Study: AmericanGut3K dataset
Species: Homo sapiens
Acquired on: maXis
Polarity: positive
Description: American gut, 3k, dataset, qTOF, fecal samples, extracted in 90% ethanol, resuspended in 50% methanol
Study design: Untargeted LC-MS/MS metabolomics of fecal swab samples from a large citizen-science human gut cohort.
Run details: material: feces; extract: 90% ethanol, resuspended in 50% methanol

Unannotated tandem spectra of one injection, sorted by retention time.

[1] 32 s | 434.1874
316.2168 100
432.2042 90
338.0916 85
242.1106 82
343.0869 82
116.0732 80
145.1051 80
183.1390 77
292.0504 77
432.2355 77

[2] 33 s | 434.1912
434.1892 100
201.0707 11
151.0854 7
103.0377 6
218.1039 6
127.0440 6
208.9726 6
157.0941 5
281.0316 5
392.1718 5

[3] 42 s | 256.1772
256.1758 100
197.1290 82
169.1323 19
239.1581 12
250.9364 11
211.1626 10
246.2539 9
192.0797 9
170.1382 8
236.9229 8

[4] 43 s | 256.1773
256.1789 100
197.1289 48
169.1358 26
239.1561 7
177.0503 7
213.9233 6
160.9451 6
198.1282 6
196.1087 6
127.0906 5

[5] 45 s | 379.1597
379.1567 100
217.1006 14
309.9718 14
98.0592 9
243.1521 9
280.1411 9
377.1570 8
217.1593 8
227.2036 8
303.0771 8

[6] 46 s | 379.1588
379.1605 100
217.1042 13
200.1300 11
342.0914 10
295.1687 10
343.1752 8
335.1962 8
294.1422 7
164.1078 7
196.1216 7

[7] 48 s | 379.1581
200.1253 100
198.1172 92
217.1070 81
114.0709 77
155.0466 73
298.1197 72
215.1436 67
116.0741 61
284.0244 61
360.0122 59

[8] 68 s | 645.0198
645.0189 100
180.0185 29
173.1297 27
328.9988 27
273.2361 22
357.8737 20
454.0121 19
586.2930 19
485.9174 18
270.7819 16

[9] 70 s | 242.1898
225.1598 100
226.1633 20
152.1461 15
141.1076 13
202.1815 11
86.0973 9
136.0942 9
209.0328 9
197.1205 8
112.0635 8

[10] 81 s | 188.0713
188.0729 100
146.0591 24
181.9483 19
165.0111 11
147.0394 9
131.9747 9
160.9825 9
170.0667 8
86.0987 7
163.9425 7

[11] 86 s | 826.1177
622.0267 100
188.0726 19
623.0412 16
205.0952 14
658.6033 10
643.9971 10
160.0808 9
730.9877 9
144.0859 9
540.7267 8

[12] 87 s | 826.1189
622.0300 100
188.0686 20
558.0156 16
623.0364 14
186.9271 11
409.0554 10
227.9365 9
332.9455 9
205.0939 7
311.9514 7

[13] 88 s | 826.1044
622.0294 100
205.0998 29
188.0700 19
540.0024 10
623.0242 9
506.1701 9
518.5135 9
142.0663 7
204.0652 7
146.0616 7

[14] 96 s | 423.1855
423.1830 100
421.2117 21
244.0912 17
344.1557 15
369.1475 12
343.1445 11
121.0245 10
405.2001 10
415.1962 10
184.8881 10

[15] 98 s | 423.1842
423.1868 100
261.1333 14
421.2644 7
193.0807 5
384.0563 5
292.0757 5
246.0403 5
262.9700 5
299.9100 5
328.9831 5

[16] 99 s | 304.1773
304.1803 100
245.1296 31
173.1214 12
102.0583 12
172.1227 11
98.0979 11
293.1183 11
302.2112 10
231.0169 10
254.0481 10

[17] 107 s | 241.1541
89.0591 100
134.0898 69
90.0629 35
133.0848 27
241.1574 26
178.1166 18
239.1484 17
107.0689 7
177.1156 7
135.0932 7

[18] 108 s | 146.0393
126.0448 100
128.0504 47
111.0192 39
113.0372 37
133.0309 22
135.0502 21
128.9629 20
141.0484 20
117.0425 18
117.9612 18

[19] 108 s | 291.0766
289.0878 100
291.0788 79
213.1006 23
265.1006 19
133.0175 15
126.0252 15
247.0346 12
178.1326 10
186.0750 10
195.1148 9

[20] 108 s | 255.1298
239.1495 100
89.0597 27
133.0869 25
177.1131 6
240.1530 3
195.1241 3
103.0388 2
151.0971 2
239.1056 2

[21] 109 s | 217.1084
114.9735 100
193.1083 100
185.8732 95
165.1665 58
194.9347 50

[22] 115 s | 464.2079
464.2079 100
462.2274 25
206.1058 23
461.2455 18
386.1129 14
114.0722 13
165.1008 12
407.1892 11
362.9556 11
252.1019 11

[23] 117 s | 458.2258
458.2226 100
286.1824 26
183.1516 23
252.0990 22
355.2002 18
270.1075 18
383.1949 13
204.0827 13
443.9692 9
170.1089 9

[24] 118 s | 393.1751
393.1728 100
355.1880 47
391.2078 30
230.1375 22
309.1841 22
375.2131 15
236.1514 15
116.0719 14
248.1470 14
216.1213 14

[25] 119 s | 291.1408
291.1404 100
146.9759 14
200.0193 13
271.1455 12
86.0884 11
144.0857 11
267.0805 11
138.0492 10
264.0227 10
101.0773 10

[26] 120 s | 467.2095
467.2102 100
305.1596 14
238.1369 5
369.2033 5
113.0359 4
171.0760 4
155.0669 4
302.1858 4
343.0289 4
171.0336 4

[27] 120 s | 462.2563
283.1761 100
284.1768 34
177.1124 20
277.1211 12
460.2328 11
329.1733 11
126.0213 11
158.0645 10
220.0909 10
383.0102 10

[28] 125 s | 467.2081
467.2100 100
465.1372 16
305.1581 12
235.0629 4
426.2621 4
449.1465 4
238.1587 3
422.1782 3
338.1419 3
214.0497 3

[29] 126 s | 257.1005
257.0995 100
239.1464 9
235.0439 6
209.1241 5
196.0907 4
234.1230 4
177.1167 4
238.1245 4
235.8656 3
212.9597 3

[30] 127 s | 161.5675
139.0517 100
148.0576 91
126.0436 85
145.0185 18
135.0456 15
82.9784 10
137.0163 10
113.0322 9
157.9613 9
124.9886 7

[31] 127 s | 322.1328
320.1405 100
322.1373 17
303.1426 8
91.0542 7
299.0894 7
251.0808 6
319.1400 6
158.0572 5
302.1097 5
311.0151 5

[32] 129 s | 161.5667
139.0525 100
148.0564 92
126.0430 89
113.0373 34
135.0518 29
100.9914 20
147.0488 18
156.8683 18
100.0762 17
117.0425 17

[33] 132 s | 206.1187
206.1166 100
158.0805 15
121.1068 10
163.1320 10
142.9380 10
146.9616 8
130.0553 8
137.0714 8
160.0801 8
148.9097 7

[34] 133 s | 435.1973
435.2007 100
417.1905 58
283.1758 37
109.0045 36
284.1821 30
418.1976 27
399.1891 19
177.1145 18
372.0463 16
224.1515 14

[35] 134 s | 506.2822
327.2026 100
133.0883 26
506.2808 25
328.2047 23
89.0598 19
177.1163 16
329.2089 13
393.2159 8
349.1738 7
327.1415 5

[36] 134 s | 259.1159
259.1146 100
135.0388 9
132.1076 9
160.0758 9
110.0951 8
146.0785 8
145.0174 8
250.0341 8
213.0598 7
213.1246 7

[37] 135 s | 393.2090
393.2120 100
391.1895 15
391.6842 15
307.1968 14
227.2047 12
339.1876 11
190.1167 10
374.8109 10
197.1017 10
391.1595 10

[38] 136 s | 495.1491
495.1464 100
375.2009 10
239.0908 4
223.1026 2
206.1194 2
254.1302 2
326.7055 2
493.2249 2
493.2633 2
275.8528 2

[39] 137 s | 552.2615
552.2643 100
150.0881 6
350.0535 6
463.9821 6
393.2492 5
396.1580 5
409.4473 5
433.2261 5
455.1779 5
136.0808 5

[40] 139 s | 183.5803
161.0663 100
148.0584 47
139.0529 30
163.0284 21
181.0384 13
126.0439 10
135.0471 6
97.9680 5
145.0155 5
113.0362 5

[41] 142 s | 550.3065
371.2293 100
550.3050 36
133.0865 33
89.0609 23
372.2306 11
177.1164 8
531.2017 7
373.2325 5
393.2076 5
438.2331 5

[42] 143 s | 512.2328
432.2796 100
415.2496 34
89.0587 17
133.0851 17
433.2844 16
493.2309 7
265.1140 6
177.1111 6
175.0892 6
281.0985 6

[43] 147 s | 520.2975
520.2930 100
371.2254 70
89.0607 48
133.0868 32
437.2346 27
505.2443 22
372.2242 16
109.0037 13
355.0840 12
87.0411 11

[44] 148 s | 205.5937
183.0785 100
161.0660 88
189.0440 32
139.0507 21
163.0284 16
126.0445 9
145.0176 9
148.0571 7
124.9950 6
181.0395 5

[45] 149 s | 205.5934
161.0659 100
183.0786 96
163.0288 36
139.0532 34
189.0453 24
145.0168 16
100.9910 11
148.0583 10
152.0606 8
126.0437 8

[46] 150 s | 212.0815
212.0815 100
183.0795 46
161.0682 14
174.0707 10
126.0440 9
138.0343 7
148.0584 7
135.0904 7
195.1236 6
159.0571 6

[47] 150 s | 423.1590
423.1557 100
421.1646 69
207.0542 19
251.0798 10
305.1596 8
363.1631 8
177.0440 7
231.0802 6
364.1652 6
365.1587 6

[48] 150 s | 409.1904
407.1888 100
349.1828 10
409.1900 7
350.1857 2

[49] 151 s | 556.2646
476.3034 100
459.2787 28
133.0875 26
477.3127 24
481.2642 16
478.3129 11
177.1116 11
327.2020 9
89.0643 6
343.2754 5

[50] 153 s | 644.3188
644.3177 100
481.2598 66
641.3211 20
482.2655 11
642.3232 8
483.2667 7
640.3165 5
625.2848 5
210.1170 4
274.8871 3

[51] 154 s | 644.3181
644.3167 100
481.2610 70
482.2682 25
641.3234 19
642.3200 8
483.2609 5
89.0587 5
527.2443 4
640.3461 4
577.2297 3

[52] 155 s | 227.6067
205.0925 100
161.0665 56
183.0795 34
207.0558 33
163.0292 22
145.0175 16
189.0455 14
139.0528 12
181.0408 10
148.0559 8

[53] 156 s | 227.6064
205.0920 100
161.0652 70
207.0549 49
183.0784 45
163.0283 23
189.0426 20
181.0415 17
148.0592 15
174.0743 13
139.0526 11

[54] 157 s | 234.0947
234.0964 100
161.0659 49
183.0793 34
190.0688 23
163.0292 23
205.0904 21
179.0000 12
219.0452 10
225.0734 10
148.0576 9

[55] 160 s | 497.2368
497.2363 100
495.2413 41
133.0870 2
385.2114 2
86.0963 2
437.2058 1
276.1798 1
479.2495 1
147.0791 1
125.0714 1

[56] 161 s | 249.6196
227.1048 100
161.0657 43
207.0537 43
205.0921 35
183.0788 35
233.0710 29
163.0276 26
189.0419 22
145.0175 17
225.0667 10

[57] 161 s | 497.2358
497.2361 100
495.2413 42
495.1786 2
130.0887 1
393.2038 1
451.2010 1
363.1630 1
256.2116 1

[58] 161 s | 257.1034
257.1005 100
205.0145 46
138.0310 40
182.0582 39
147.0356 37
249.0482 24
159.0780 17
161.0668 15
174.0708 10
221.0282 10

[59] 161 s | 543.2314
497.2271 100
251.0813 16
498.2344 15
277.0951 11
541.2902 8
207.0544 8
233.0679 8
453.2023 7
189.0460 6
303.1136 5

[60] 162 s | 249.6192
227.1060 100
207.0540 46
205.0926 37
233.0705 34
183.0784 31
161.0661 24
163.0281 22
139.0522 21
189.0449 21
145.0181 13

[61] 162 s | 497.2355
495.2407 100
497.2359 48
437.2376 9
438.2373 3

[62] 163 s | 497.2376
495.2411 100
437.2369 12
497.2375 11
438.2390 2

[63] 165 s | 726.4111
726.4164 100
133.0856 53
547.3326 51
89.0598 26
177.1136 26
204.0881 21
548.3339 12
138.0567 8
569.3132 8
504.3138 8

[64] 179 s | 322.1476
322.1436 100
181.0594 23
163.1233 20
196.0868 18
205.0995 18
183.0793 18
227.1178 16
203.0710 14
168.0558 14
187.1306 13

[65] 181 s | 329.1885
89.0603 100
133.0869 82
144.0772 47
166.0902 43
188.1040 27
177.1120 21
221.1397 13
134.0933 11
155.0992 9
124.0813 9

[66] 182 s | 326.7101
133.0853 100
89.0603 96
177.1126 72
124.0811 31
221.1373 28
166.0936 24
155.1012 24
199.1279 16
102.0667 16
80.0549 14

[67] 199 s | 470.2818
89.0601 100
133.0859 95
177.1130 56
461.2666 38
188.1047 22
459.2870 19
232.1322 19
458.7898 18
166.0916 17
221.1388 16

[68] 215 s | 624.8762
622.0286 100
623.0300 18
133.0859 11
89.0595 10
613.3846 7
621.8972 6
621.3948 6
177.1119 6
540.0071 6
393.9697 4

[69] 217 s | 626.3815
623.0313 100
133.0867 59
89.0597 42
177.1125 38
624.0347 37
221.1396 21
199.1262 18
624.3801 16
623.8717 15
80.0567 9

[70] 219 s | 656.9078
133.0869 100
89.0598 88
177.1126 51
656.9073 43
221.1405 23
87.0426 17
655.3541 11
653.8780 11
654.3836 10
134.0886 10

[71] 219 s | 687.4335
687.4352 100
133.0868 69
89.0600 56
679.4224 51
177.1118 40
678.9251 28
681.9019 9
221.1396 9
679.9215 8
681.4131 8

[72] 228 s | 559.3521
215.1292 100
541.3237 20
259.1551 16
523.3143 15
216.1324 11
89.0607 10
559.3516 10
303.1831 8
133.0869 7
347.2067 5

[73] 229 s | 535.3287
133.0869 100
89.0596 96
177.1133 53
102.0679 32
221.1415 29
155.0991 19
124.0811 18
199.1276 17
533.2585 17
243.1528 12

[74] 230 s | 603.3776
215.1288 100
603.3785 30
585.3489 25
567.3367 21
259.1538 21
216.1313 13
303.1809 12
89.0588 9
586.3522 9
568.3339 8

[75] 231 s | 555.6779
89.0602 100
133.0868 80
177.1132 58
215.1271 45
199.1261 38
243.1533 36
221.1395 32
168.1069 20
144.0779 19
265.1699 18

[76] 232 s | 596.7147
133.0868 100
89.0609 82
177.1120 58
221.1392 34
265.1653 26
590.7016 23
124.0789 19
215.1263 19
591.0324 19
80.0544 15

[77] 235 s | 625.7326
622.0273 100
623.0306 49
133.0866 17
89.0584 14
540.0044 12
177.1124 12
624.0321 8
247.9329 8
245.9374 8
475.9927 7

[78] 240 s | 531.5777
89.0612 100
133.0858 88
177.1121 51
221.1411 45
124.0826 36
229.1428 33
80.0542 29
199.1287 28
146.0921 27
528.3417 27

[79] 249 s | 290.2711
290.2687 100
228.2344 34
147.1066 10
272.2569 9
77.0384 6
267.0866 6
151.1143 5
229.2330 4
271.1974 4
75.0218 4

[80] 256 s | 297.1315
297.1333 100
237.1128 37
295.1484 12
175.1101 11
275.0767 10
273.0461 8
282.0746 8
195.1330 8
96.0884 7
143.0988 7

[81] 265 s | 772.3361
429.1206 100
772.3355 27
193.0501 21
385.0916 20
133.0853 19
237.0771 16
341.0630 12
755.3004 11
177.1107 8
386.1033 8

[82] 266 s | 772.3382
385.0965 100
772.3323 76
429.1216 69
193.0498 45
237.0791 43
430.1246 36
89.0613 31
473.1428 25
359.0766 23
149.0242 23

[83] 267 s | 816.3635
816.3689 100
429.1197 70
385.0945 69
473.1375 19
149.0223 19
237.0760 19
430.1277 14
715.4735 14
133.0848 13
386.0980 13

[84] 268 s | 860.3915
429.1204 100
860.3933 68
133.0868 37
473.1417 33
385.0945 28
843.3763 20
430.1210 18
281.0999 18
237.0790 17
359.0763 16

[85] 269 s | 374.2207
177.1291 100
297.1686 71
237.1449 40
159.1156 28
135.1181 23
178.1336 16
135.0820 15
266.1063 14
372.2903 14
93.0683 13

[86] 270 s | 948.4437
429.1188 100
948.4442 70
341.0631 30
430.1273 27
385.0878 26
473.1424 25
386.0955 20
517.1768 15
945.3316 15
89.0603 14

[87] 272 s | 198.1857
198.1867 100
85.0706 11
124.1614 10
98.9757 9
179.1037 9
129.0750 9
133.0909 7
157.0200 7
143.0910 6
125.0943 6

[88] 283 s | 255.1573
255.1557 100
206.1119 9
89.0606 8
141.1252 8
137.1322 7
181.0807 7
194.9846 6
213.1471 6
242.1402 6
195.2064 5

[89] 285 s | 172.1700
172.1708 100
127.1096 15
109.1009 5
88.0742 4
102.9468 4
132.0070 4
81.0671 4
129.0711 4
102.0912 4
131.9264 3

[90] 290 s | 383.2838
171.1385 100
365.2545 13
172.1420 12
366.2589 3

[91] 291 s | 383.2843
171.1386 100
365.2541 14
172.1420 12
366.2569 4

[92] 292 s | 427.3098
171.1384 100
409.2797 18
172.1419 12
410.2837 6
427.3104 2

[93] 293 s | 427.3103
171.1387 100
409.2803 17
172.1418 12
410.2834 4
133.0864 2

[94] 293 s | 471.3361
171.1385 100
453.3071 14
172.1421 11
454.3122 4
471.3374 4
133.0864 3
89.0597 3

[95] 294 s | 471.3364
171.1385 100
453.3065 17
172.1419 11
454.3095 5
471.3355 4
133.0863 3
89.0598 3

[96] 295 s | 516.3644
171.1387 100
514.3595 21
497.3321 18
172.1423 12
133.0859 4
89.0598 4
498.3367 4
177.1133 2

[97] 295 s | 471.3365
171.1385 100
453.3061 16
172.1422 11
454.3088 4
471.3357 4
133.0869 3
89.0597 3

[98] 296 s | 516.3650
171.1385 100
514.3591 23
497.3326 19
172.1416 11
133.0862 4
498.3359 4
89.0597 4
177.1127 2

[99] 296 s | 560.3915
171.1386 100
558.3850 49
541.3586 23
172.1419 11
542.3618 6
133.0863 5
89.0599 5
560.3921 3
177.1130 2

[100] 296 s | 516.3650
171.1387 100
514.3594 22
497.3326 19
172.1419 11
133.0862 4
89.0598 4
498.3353 4
177.1124 2
